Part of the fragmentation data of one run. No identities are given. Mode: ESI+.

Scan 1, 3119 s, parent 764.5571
peak_mz:
183.9669,255.1229,476.3408,480.3632,524.3273,579.5533,623.5184,666.4277,705.5336,706.6331
int:
1.000,0.011,0.013,0.027,0.109,0.054,0.533,0.028,0.018,0.031

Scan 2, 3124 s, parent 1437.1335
peak_mz:
705.6108,706.5646,719.6503,732.6097,733.5825,746.6240,835.6868,856.6492,888.6716,915.6548,916.7144,1378.1041
int:
0.675,0.012,0.034,0.989,0.022,0.104,0.014,0.017,0.026,1.000,0.028,0.012

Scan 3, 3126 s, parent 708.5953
peak_mz:
124.9999,184.0734,185.0771,186.0779,187.0811
int:
0.023,1.000,0.318,0.225,0.023

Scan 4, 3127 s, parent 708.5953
peak_mz:
184.0550,185.0220,186.0236,187.0574,584.6177,689.7046,690.7557
int:
1.000,0.338,0.204,0.018,0.013,0.031,0.036

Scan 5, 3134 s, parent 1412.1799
peak_mz:
98.9840,104.1069,124.9999,184.0734,185.0770,186.0777
int:
0.038,0.015,0.119,1.000,0.121,0.023

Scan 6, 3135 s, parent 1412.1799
peak_mz:
705.6805,706.6564,707.6246,719.6466,720.6447,721.6758,809.7502,888.6840,889.7120,890.7068
int:
0.744,1.000,0.319,0.026,0.042,0.016,0.011,0.330,0.598,0.235

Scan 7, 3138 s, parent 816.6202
peak_mz:
184.0066,531.5001,551.0814,628.7475,629.6390,630.7062,631.6558,633.6593,675.6597,689.0540,716.6573,718.6831,755.7104,756.7938,757.6194,758.7732,798.8109,799.7485
int:
0.286,0.018,0.023,0.016,0.167,0.138,1.000,0.124,0.037,0.017,0.032,0.204,0.028,0.059,0.596,0.484,0.091,0.100

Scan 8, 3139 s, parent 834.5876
peak_mz:
183.9733,184.9576,185.9870,207.8918,505.5068,569.5064,627.6956,649.5792,736.7010,747.5560,775.6445
int:
1.000,0.233,0.069,0.026,0.010,0.013,0.037,0.167,0.015,0.070,0.010

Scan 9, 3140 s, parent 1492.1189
peak_mz:
98.9840,104.1069,124.9999,184.0734,185.0771,186.0779,198.0889
int:
0.042,0.011,0.116,1.000,0.134,0.034,0.013

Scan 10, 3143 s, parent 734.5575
peak_mz:
183.9998,184.9819,185.9782
int:
1.000,0.290,0.120

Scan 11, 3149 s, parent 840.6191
peak_mz:
92.0586,95.0847,146.9814,155.0363,166.0690,184.0733,316.9671,388.4423,401.8853,476.3183,629.5511,653.5429,655.5583,657.3930,693.5800,774.9580,801.5157
int:
0.050,0.064,0.098,0.052,0.048,1.000,0.053,0.063,0.054,0.076,0.094,0.069,0.541,0.134,0.053,0.044,0.062

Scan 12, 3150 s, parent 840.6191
peak_mz:
183.9912,504.5109,629.7160,641.7661,653.7295,654.7054,655.6468,699.6515,742.7443,755.6986,780.6339,781.5893,782.6414,822.7533,823.7236
int:
0.012,0.013,0.079,0.040,0.138,0.186,1.000,0.011,0.017,0.040,0.025,0.044,0.428,0.039,0.015

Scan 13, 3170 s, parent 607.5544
peak_mz:
135.1163,137.0567,149.0799,151.1043,163.1243,247.2513,248.2843,249.2539,250.2820,265.2805,266.2908,267.2585,268.2778,321.3074,322.3380,323.3520,532.6219,533.6489
int:
0.086,0.096,0.093,0.102,0.074,0.219,0.202,0.135,0.069,0.999,1.000,0.469,0.379,0.215,0.294,0.071,0.261,0.090

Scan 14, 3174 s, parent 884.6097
peak_mz:
184.1459,310.0941,478.4201,502.5207,503.4495,504.5556,505.5112,575.7346,576.7803,602.3773,604.4293,627.5748,628.4046,630.3954,699.9080,824.6191,825.6008,867.4097
int:
0.070,0.103,0.239,0.377,0.125,0.145,0.038,0.079,0.054,0.049,0.060,0.081,0.564,0.075,0.051,1.000,0.183,0.130

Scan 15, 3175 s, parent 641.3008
peak_mz:
137.0278,151.1687,153.1071,165.1875,249.2496,266.0829,267.2648,340.0214,621.6964,622.3054,623.5452,624.3589
int:
0.014,0.018,0.014,0.012,0.067,0.012,1.000,0.429,0.021,0.015,0.255,0.948

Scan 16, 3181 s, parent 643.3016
peak_mz:
151.1500,249.2132,267.2532,268.2925,269.3298,340.0614,341.0456,342.1218,359.4072,624.0812,624.9592,625.7819,626.4575
int:
0.021,0.046,0.593,0.164,0.249,0.136,0.108,0.267,0.041,0.056,0.080,0.254,1.000

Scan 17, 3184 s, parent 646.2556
peak_mz:
281.2200,304.2975,342.1991,503.5928,545.5773,557.4525,585.6836,586.6760,588.4005,589.5283,590.4005,601.5251,604.6729,610.5313,611.5087,627.6251,628.5480,629.4649
int:
0.076,0.067,0.071,0.059,0.058,0.065,0.077,0.080,0.055,0.113,0.079,0.126,0.078,0.121,0.061,0.601,1.000,0.498

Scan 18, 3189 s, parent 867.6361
peak_mz:
183.9552,585.4534,605.6665,607.6945,648.7656,655.7148,656.7469,668.6818,673.7058,682.6741,780.5066,807.6163,808.5714,809.6566,821.6689,849.0757,849.7695,855.4629
int:
0.064,0.024,0.016,0.029,0.015,0.023,0.180,0.020,0.014,0.040,0.021,0.059,0.199,1.000,0.018,0.012,0.091,0.012

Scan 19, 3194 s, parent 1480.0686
peak_mz:
98.9838,114.8841,122.9528,124.9999,184.0733,185.0771,186.0777,537.3522,556.1249,571.7145,598.7949,691.9277,794.4372,923.4917,1061.8060,1085.3127,1371.6544,1385.8840
int:
0.036,0.015,0.015,0.104,1.000,0.177,0.060,0.014,0.017,0.017,0.015,0.016,0.015,0.016,0.019,0.017,0.016,0.017

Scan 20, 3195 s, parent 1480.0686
peak_mz:
720.6495,721.6274,722.6016,723.7068,734.5797,735.6954,736.8609,758.5966,759.6021,760.5891,761.7355,772.7040,773.7367,774.7559,904.7524,905.5852,944.7029,1421.9979
int:
0.406,0.747,0.840,0.287,0.139,0.141,0.123,0.285,1.000,0.886,0.512,0.097,0.179,0.230,0.098,0.116,0.109,0.231

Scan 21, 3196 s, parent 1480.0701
peak_mz:
690.7120,720.6223,721.6390,722.5942,734.6421,735.6964,736.6714,758.6171,759.6425,760.7023,772.6487,773.7642,774.7667,790.7413,903.8411,904.8807,905.7019,1421.2257
int:
0.046,0.595,0.965,0.509,0.085,0.183,0.063,0.553,1.000,0.641,0.096,0.183,0.108,0.083,0.045,0.073,0.051,0.099

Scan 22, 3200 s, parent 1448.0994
peak_mz:
690.6422,704.6763,732.7426,758.6639,759.2753,772.6730,843.7692,873.6592,882.7932,941.7146,1389.2124
int:
0.786,0.108,0.015,1.000,0.031,0.133,0.014,0.036,0.010,0.086,0.054

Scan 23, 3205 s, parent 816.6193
peak_mz:
184.0248,552.4547,603.6488,605.6198,606.5118,617.6730,629.7180,630.6685,631.6440,633.5358,675.7313,688.7663,718.6257,756.4074,757.6004,758.6324,798.6739,799.6521
int:
0.116,0.012,0.045,1.000,0.012,0.054,0.063,0.090,0.795,0.026,0.051,0.017,0.108,0.049,0.296,0.359,0.061,0.034

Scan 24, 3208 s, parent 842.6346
peak_mz:
184.0097,556.5566,559.3459,560.3918,629.7740,631.6435,643.7186,655.7607,656.6940,657.6442,658.4883,659.6537,701.7313,755.7131,782.4763,783.5967,784.6724,824.8154
int:
0.684,0.023,0.018,0.025,0.049,0.074,0.043,0.142,0.137,1.000,0.013,0.039,0.028,0.023,0.061,0.193,0.973,0.066

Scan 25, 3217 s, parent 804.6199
peak_mz:
102.0547,124.9999,146.9819,184.0734,313.2747,369.1552,489.2369,599.5034,605.5496,621.4853,744.5029,745.4785
int:
0.011,0.014,0.115,1.000,0.017,0.013,0.012,0.058,0.168,0.399,0.017,0.146

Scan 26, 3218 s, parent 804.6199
peak_mz:
184.0126,603.6744,604.7766,605.6861,619.6806,621.5934,649.7451,663.7551,743.7338,744.7695,745.6337,746.6717,747.6734,761.5029,786.7674
int:
0.111,0.013,0.026,0.617,0.034,0.115,0.021,0.013,0.012,0.092,0.656,1.000,0.010,0.011,0.012

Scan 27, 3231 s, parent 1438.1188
peak_mz:
690.7869,692.0380,692.6851,693.6455,706.6782,707.6937,746.6747,747.6470,748.6512,760.6731,761.6861,870.6688,875.6797,876.6708,929.7032,930.7727,1379.0847,1380.1866
int:
0.013,0.055,1.000,0.359,0.111,0.043,0.736,0.301,0.014,0.151,0.063,0.013,0.035,0.015,0.100,0.046,0.040,0.036

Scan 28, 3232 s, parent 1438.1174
peak_mz:
690.7144,691.8719,692.6866,693.5336,706.7195,746.6848,747.6790,748.7243,760.6986,761.7637,831.7841,875.8328,929.7334,1379.2401
int:
0.042,0.070,1.000,0.016,0.120,0.777,0.067,0.011,0.142,0.011,0.011,0.039,0.105,0.055

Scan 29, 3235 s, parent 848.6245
peak_mz:
120.9661,124.0369,184.0733,185.0768,203.1787,204.0027,207.9983,222.0140,278.7794,341.3047,443.2497,461.2592,463.2184,605.5525,627.5325,649.5172,665.4434,747.4933
int:
0.169,0.179,0.468,0.054,0.031,0.024,0.031,1.000,0.022,0.132,0.027,0.025,0.042,0.028,0.245,0.661,0.108,0.135

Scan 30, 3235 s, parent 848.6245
peak_mz:
184.0403,221.9648,564.1175,566.3463,592.3085,605.7465,627.6093,649.6735,663.6972,665.6115,667.7563,747.5746,748.6331,750.6450,788.6821,789.6750,790.7012,830.7374
int:
0.040,0.239,0.063,0.052,0.034,0.064,0.116,0.482,0.226,0.142,0.042,1.000,0.041,0.057,0.051,0.044,0.224,0.105

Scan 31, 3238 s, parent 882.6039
peak_mz:
184.0733,227.2009,228.2041,255.2307,256.2357,283.2641,284.2680,308.0063,311.2961,312.2976,313.3023,478.3326,502.3295,504.3446,601.5212,699.4462,795.4882,822.5684
int:
1.000,0.376,0.236,0.239,0.189,0.238,0.161,0.127,0.271,0.276,0.116,0.102,0.312,0.164,0.084,0.072,0.354,0.104

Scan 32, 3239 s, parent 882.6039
peak_mz:
228.2652,255.3071,283.3430,311.3659,478.3949,502.4194,504.3906,626.4243,683.6701,699.4744,784.6613,795.6761,822.6050,823.7612,824.6911,863.9964,864.9415,865.8558
int:
0.083,0.081,0.154,0.162,0.199,0.299,0.132,0.211,0.124,0.180,0.124,0.437,1.000,0.350,0.120,0.091,0.149,0.104

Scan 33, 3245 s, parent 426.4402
peak_mz:
135.9604,170.1078,174.0562,198.2472,227.1414,240.2678,268.2784,297.2600,353.1784,366.2804,368.2717,370.2695,390.3665,396.4660,398.4057,408.4601,409.3628,418.0459
int:
0.023,0.173,0.030,0.062,0.026,0.025,0.066,0.040,0.032,0.045,0.035,0.043,0.022,0.063,0.046,1.000,0.436,0.048

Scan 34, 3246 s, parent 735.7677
peak_mz:
91.0540,95.0854,107.0854,119.0855,121.1012,133.1010,184.0733,185.0771,186.0780,203.1795,252.2685,278.2843,350.2457,361.2740,368.3890,369.3919,376.2610,387.2896
int:
0.039,0.048,0.035,0.053,0.037,0.039,0.393,0.078,0.046,0.038,0.048,0.049,0.081,0.215,0.968,1.000,0.085,0.417

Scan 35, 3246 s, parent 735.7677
peak_mz:
184.0563,350.2880,361.3276,369.4159,370.1947,376.2975,378.3024,387.3259,718.5944
int:
0.017,0.184,0.073,1.000,0.012,0.278,0.015,0.102,0.072

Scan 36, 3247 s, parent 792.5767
peak_mz:
184.0136,184.9773,185.9517,550.4678,551.4146,552.5004,605.6498,606.6708,607.6499,650.7669,651.6359,694.6603,732.5659,748.5588
int:
0.947,0.099,0.018,0.027,0.056,0.016,0.032,0.057,0.255,0.038,1.000,0.012,0.012,0.019

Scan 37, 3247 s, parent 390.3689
peak_mz:
248.8487,292.2999,330.9612,390.3709
int:
0.006,0.157,0.008,1.000

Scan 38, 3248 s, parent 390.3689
peak_mz:
109.0920,135.0480,149.1358,151.1500,166.1111,180.0674,207.1769,292.2585,293.3645,302.1969,318.1101,334.2723,336.9121,348.2978,361.3254,371.4491,372.2899,373.2043
int:
0.023,0.044,0.032,0.037,0.042,0.022,0.027,1.000,0.024,0.033,0.026,0.022,0.022,0.076,0.022,0.081,0.227,0.095

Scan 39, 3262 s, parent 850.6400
peak_mz:
221.9259,341.3720,462.3209,465.3577,566.3123,629.6513,637.6006,651.5837,665.6237,748.9099,749.6321,752.7225,763.5317,768.5857,790.9766,791.9726,792.6467,832.8388
int:
0.039,0.014,0.024,0.018,0.022,0.013,0.024,1.000,0.062,0.016,0.117,0.033,0.038,0.233,0.016,0.049,0.081,0.064

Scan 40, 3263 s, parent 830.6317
peak_mz:
146.9820,184.0735,246.0895,341.3055,487.2224,515.2537,625.5192,647.5012,771.4937
int:
0.368,0.194,0.018,0.029,0.016,0.018,0.178,1.000,0.152

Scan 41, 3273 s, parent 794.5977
peak_mz:
183.9881,184.9753,185.9477,482.4207,483.3955,589.5571,611.5468,652.6068,653.5864,735.5215
int:
1.000,0.163,0.031,0.010,0.014,0.013,0.137,0.011,0.030,0.687

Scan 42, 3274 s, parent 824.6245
peak_mz:
184.0273,185.1147,222.0913,464.4964,613.7263,625.6836,639.6967,641.7578,682.7101,683.7191,723.6448,726.5798,737.6481,741.6746,742.6655,765.4792,766.8173,806.7908
int:
0.258,0.044,0.100,0.047,0.042,0.707,1.000,0.066,0.040,0.139,0.183,0.081,0.041,0.074,0.460,0.281,0.756,0.084

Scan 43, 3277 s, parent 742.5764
peak_mz:
184.0393,476.4058,502.4221,601.6440,681.6694,682.6230,683.5838
int:
0.701,0.020,0.029,1.000,0.049,0.477,0.168

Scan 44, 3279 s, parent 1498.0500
peak_mz:
364.3557,385.4659,386.3146,718.7703,731.6279,732.5977,746.7021,748.5908,749.6385,750.6492,766.7016,767.6683,780.6685,781.7232,792.7458,794.7032,949.7638,950.7682
int:
0.151,0.090,0.077,0.083,0.189,0.927,0.127,0.284,0.501,0.110,1.000,0.407,0.195,0.076,0.090,0.085,0.343,0.572

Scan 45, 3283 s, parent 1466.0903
peak_mz:
718.7349,719.6288,720.6670,731.6542,732.7000,733.9929,734.6283,735.5913,746.5870,747.5809,748.5980,761.7224,762.6956,792.6786,917.7057,918.6143,930.7925,1407.1350
int:
0.149,0.371,0.196,0.403,1.000,0.144,0.836,0.489,0.351,0.261,0.320,0.122,0.103,0.043,0.475,0.705,0.078,0.096

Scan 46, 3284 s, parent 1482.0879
peak_mz:
716.6057,730.6713,734.6836,735.6294,736.5913,745.9983,746.6395,747.7001,748.7219,749.8077,762.7216,764.7501,766.5988,780.6582,792.6235,899.7217,949.7181,1423.1217
int:
0.804,0.197,0.171,0.227,0.177,0.049,0.094,0.269,0.155,0.036,0.053,0.038,1.000,0.241,0.055,0.063,0.054,0.100

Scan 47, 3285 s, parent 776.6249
peak_mz:
95.0855,104.1070,124.9997,127.0046,184.0733,185.0771,186.0777,187.0808
int:
0.014,0.014,0.069,0.012,1.000,0.123,0.123,0.025

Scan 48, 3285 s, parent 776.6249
peak_mz:
184.0356,185.0446,186.0399,386.2807,387.3131,390.2667,391.4095,392.2675,536.4634,563.5900,577.5703,591.5750,607.5471,635.5562,717.5800,718.5996,733.5976,758.6450
int:
0.176,0.017,0.027,0.021,0.015,0.048,0.072,0.038,0.013,0.018,0.780,1.000,0.111,0.110,0.025,0.105,0.032,0.052

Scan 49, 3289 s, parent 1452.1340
peak_mz:
716.6809,717.8591,718.6912,719.6343,732.7394,734.6673,735.6788,748.6959,803.7714,819.7480,858.6340,901.7123,917.7216,1393.1577
int:
0.033,0.059,1.000,0.032,0.120,0.667,0.055,0.133,0.012,0.011,0.011,0.034,0.093,0.047

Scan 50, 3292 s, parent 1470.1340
peak_mz:
734.7572,735.7115,736.6821,748.7035,749.7024,750.7689,820.7914,917.8219,918.7836,919.7500,1411.1814
int:
0.640,1.000,0.539,0.089,0.155,0.088,0.012,0.026,0.069,0.045,0.056

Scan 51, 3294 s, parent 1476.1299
peak_mz:
718.6709,719.7239,734.6234,735.6077,736.2244,742.6379,743.6117,748.6113,749.6396,756.6523,757.6379,758.5778,759.6641,917.6981,918.6904,925.6337,926.6766,1418.0847
int:
0.015,0.014,0.898,0.776,0.028,1.000,0.912,0.132,0.131,0.130,0.123,0.017,0.018,0.080,0.075,0.045,0.055,0.096

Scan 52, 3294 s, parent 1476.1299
peak_mz:
502.4799,716.7692,718.7347,734.6600,742.6533,748.6699,756.6700,758.7467,760.7642,866.7118,917.7142,925.8110,1417.1820
int:
0.012,0.011,0.016,0.890,1.000,0.138,0.131,0.018,0.011,0.011,0.071,0.041,0.062

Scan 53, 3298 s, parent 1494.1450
peak_mz:
734.7242,735.6699,736.6729,748.6951,749.6866,760.6974,761.6534,762.6666,774.7047,775.7042,819.7260,820.8160,917.7147,918.7400,943.7317,944.7377,1435.1952,1436.1656
int:
0.977,0.625,0.030,0.134,0.093,1.000,0.735,0.034,0.152,0.111,0.010,0.013,0.055,0.039,0.054,0.050,0.033,0.084

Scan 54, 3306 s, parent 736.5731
peak_mz:
184.0734,185.0771,186.0778,736.5782
int:
1.000,0.254,0.100,0.035

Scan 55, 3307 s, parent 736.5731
peak_mz:
184.0130,185.0235,186.0309,378.4051,498.5069
int:
1.000,0.311,0.128,0.039,0.018

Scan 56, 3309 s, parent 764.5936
peak_mz:
124.9998,184.0735,185.0771,186.0779,187.0813,188.0817
int:
0.032,1.000,0.432,0.458,0.094,0.016

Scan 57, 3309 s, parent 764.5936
peak_mz:
183.9666,184.9499,185.9648,186.9249,187.9726,498.4183,499.3492,705.5243
int:
1.000,0.457,0.521,0.115,0.017,0.016,0.021,0.091

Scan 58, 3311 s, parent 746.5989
peak_mz:
183.9645,184.9803,185.9836,386.2955,463.3365,481.3274,605.6254,623.5772,703.5359
int:
1.000,0.191,0.057,0.041,0.013,0.014,0.063,0.027,0.341

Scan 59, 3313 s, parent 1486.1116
peak_mz:
599.3465,666.4196,717.7097,718.8523,723.4530,726.8487,732.7659,742.7538,744.8848,760.6223,766.6522,767.6499,768.7084,780.6741,782.8259,803.7782,900.4191,951.9528
int:
0.206,0.092,0.111,0.322,0.182,0.197,0.107,0.574,1.000,0.152,0.077,0.115,0.424,0.098,0.279,0.219,0.180,0.105

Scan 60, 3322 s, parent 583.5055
peak_mz:
131.0542,135.0326,149.1192,171.0465,201.0721,203.1305,261.2938,267.2375,269.2143,277.2366,279.2572,285.2018,287.2267,425.4971,491.5374,509.5620,547.5544,565.5435
int:
0.036,0.041,0.031,0.036,0.065,0.085,0.063,0.056,0.174,0.065,1.000,0.132,0.057,0.035,0.121,0.102,0.050,0.285

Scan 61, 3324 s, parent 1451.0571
peak_mz:
361.3411,362.3571,364.2891,365.2890,366.3031,583.6939,584.5952,585.6500,690.7565,724.5885,725.6483,726.6608,727.6490,760.6818,761.6948,947.9658,948.9781,949.9521
int:
0.098,0.075,0.245,0.260,0.125,0.096,0.157,0.072,0.164,0.441,1.000,0.934,0.396,0.184,0.082,0.125,0.247,0.177

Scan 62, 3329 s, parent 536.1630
peak_mz:
147.0659,149.0451,167.0558,207.0324,221.0848,223.0641,225.0432,239.0955,281.0515,283.0305,299.0620,326.9663,341.0182,344.9769,355.0706,359.0292,399.0063,415.0375
int:
0.163,0.509,0.059,0.019,0.150,0.100,0.050,0.040,1.000,0.011,0.669,0.163,0.154,0.210,0.034,0.102,0.014,0.348

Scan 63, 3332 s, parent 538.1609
peak_mz:
147.0658,149.0450,151.0417,221.0846,223.0656,281.0515,282.0520,283.0487,299.0618,300.0626,301.0594,328.9637,343.0155,346.9744,361.0267,415.0370,416.0380,417.0349
int:
0.261,0.810,0.215,0.163,0.123,0.887,0.426,1.000,0.571,0.303,0.700,0.156,0.219,0.218,0.178,0.135,0.159,0.922

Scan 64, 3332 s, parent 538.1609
peak_mz:
281.0730,282.0803,283.0788,299.0078,300.0926,301.0637,505.1469,519.6548,521.1652
int:
0.106,0.054,0.152,0.028,0.014,0.030,0.486,0.015,1.000

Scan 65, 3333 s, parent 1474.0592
peak_mz:
361.4359,364.3374,387.3932,390.4604,578.5646,583.8181,599.7517,706.9020,714.7902,724.6232,732.5839,744.7352,750.5890,782.9443,913.7429,947.0970,972.9688,1415.0791
int:
0.243,0.335,0.149,0.055,0.105,0.086,0.085,0.130,0.049,0.883,0.107,0.304,1.000,0.058,0.096,0.057,0.312,0.098

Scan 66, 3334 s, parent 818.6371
peak_mz:
184.0196,506.5963,552.4658,605.6550,619.7877,632.6573,633.6736,634.5678,635.5577,677.6664,695.7488,720.6895,758.6184,759.6635,760.8141,761.5280,800.7573,801.7950
int:
1.000,0.027,0.052,0.427,0.014,0.025,0.255,0.014,0.014,0.234,0.021,0.028,0.058,0.359,0.995,0.020,0.018,0.023

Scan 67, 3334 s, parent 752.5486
peak_mz:
266.3141,267.2747,361.4349,362.3293,363.3539,364.3128,365.3092,366.2997,387.3502,388.3343,389.3460,390.3073,391.3036,392.3513,611.6508,693.6072,733.7148,734.6632
int:
0.046,0.032,0.075,0.101,0.078,0.771,1.000,0.502,0.304,0.504,0.429,0.295,0.457,0.259,0.032,0.211,0.039,0.573

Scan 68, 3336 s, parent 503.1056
peak_mz:
147.0657,149.0450,167.0555,188.0924,221.0845,225.0429,239.0949,281.0513,299.0617,324.9854,326.9659,341.0180,344.9766,359.0289,399.0056,415.0371
int:
0.343,1.000,0.118,0.010,0.294,0.020,0.075,0.960,0.661,0.013,0.316,0.247,0.389,0.167,0.023,0.553

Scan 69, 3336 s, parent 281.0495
peak_mz:
114.1200,126.0527,135.0589,137.1740,140.1172,151.0881,156.1707,166.1012,177.1750,179.0960,205.1690,222.2758,239.2041,245.1966,246.3042,263.1949,264.2357,265.0868
int:
0.051,0.045,0.066,0.041,0.039,0.038,0.086,0.043,0.101,0.048,0.082,0.060,0.074,0.302,0.234,1.000,0.623,0.370

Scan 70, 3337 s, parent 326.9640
peak_mz:
125.1134,175.0277,177.1023,208.1098,213.1462,219.1107,221.1109,251.0445,265.9735,266.9836,285.0151,291.3344,292.3003,299.1975,308.3524,309.3102,310.3125,318.2682
int:
0.088,0.250,0.076,0.060,0.060,0.056,0.063,1.000,0.055,0.617,0.127,0.081,0.106,0.222,0.305,0.328,0.073,0.074

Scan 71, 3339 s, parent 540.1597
peak_mz:
147.0657,149.0449,151.0416,281.0512,282.0518,283.0484,284.0489,285.0462,299.0616,300.0623,301.0591,302.0589,303.0565,343.0156,346.9739,417.0349,418.0352,419.0325
int:
0.183,0.501,0.394,0.302,0.261,1.000,0.339,0.363,0.170,0.178,0.644,0.224,0.330,0.149,0.155,0.257,0.236,0.761

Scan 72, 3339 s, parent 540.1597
peak_mz:
281.1328,282.0630,283.0609,284.0445,285.0614,299.0684,300.1069,301.0808,302.0014,303.0883,506.4262,507.2046,521.5842,522.5826,523.2304
int:
0.032,0.037,0.137,0.054,0.071,0.015,0.011,0.035,0.012,0.013,0.045,0.504,0.016,0.102,1.000

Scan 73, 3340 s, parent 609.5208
peak_mz:
157.0032,171.1116,185.0907,203.2209,213.1325,261.3172,267.2982,269.3149,277.3053,279.2530,285.2763,287.3262,305.3648,311.2580,517.6310,535.6116,573.6974,591.5865
int:
0.053,0.058,0.055,0.052,0.062,0.059,0.054,0.077,0.049,1.000,0.065,0.062,0.240,0.080,0.070,0.072,0.045,0.390

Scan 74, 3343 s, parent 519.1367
peak_mz:
147.0657,149.0448,155.9080,167.0552,180.0581,221.0842,223.0645,225.0433,239.0943,281.0510,283.0318,291.9661,299.0615,324.9897,326.9656,341.0174,344.9761,359.0291
int:
0.200,0.682,0.024,0.073,0.025,0.149,0.036,0.055,0.075,1.000,0.033,0.026,0.718,0.032,0.188,0.098,0.260,0.053

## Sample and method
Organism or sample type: Homo sapiens
Acquired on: LTQ Orbitrap Velos
Sample: treatment: MERS-CoV expressing RFP infection; time: 12 hours; method: lipidomics, positive mode; material: Calu-3 2B4 cells
Project: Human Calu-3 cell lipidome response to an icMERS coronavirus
